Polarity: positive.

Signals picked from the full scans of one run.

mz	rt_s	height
341.142	1020	2.7e2
340.255	1020	2.7e2
228.190	1020	2.1e2
339.778	1020	2.1e2
339.497	1020	1.8e2
697.605	1020	1.6e2
613.453	1020	1.1e2
341.515	1020	1.0e2
303.293	1020	9.6e1
1274.816	1020	9.1e1
954.535	1020	3.8e2
266.164	1020	1.9e2
360.308	1020	1.6e2
613.443	1020	1.4e2
649.602	1020	8.2e1
959.488	1021	2.3e3
250.169	1021	3.9e2
312.312	1021	4.4e2
962.482	1021	1.3e2
1027.470	1022	1.4e2
933.442	1023	2.6e2
893.414	1023	1.7e2
620.561	1025	1.0e2
610.582	1025	8.2e1
594.554	1025	1.1e2
419.293	1026	1.8e2
634.581	1026	9.8e1
442.273	1026	8.4e1
750.465	1026	2.5e2
663.416	1026	9.2e1
708.459	1026	8.3e1
763.460	1027	1.0e2
765.488	1027	9.2e1
685.385	1027	2.2e2
620.571	1028	9.7e1
650.605	1028	8.6e1
662.599	1029	8.7e1
594.546	1029	1.1e2
632.569	1031	8.9e1
441.273	1031	2.7e2
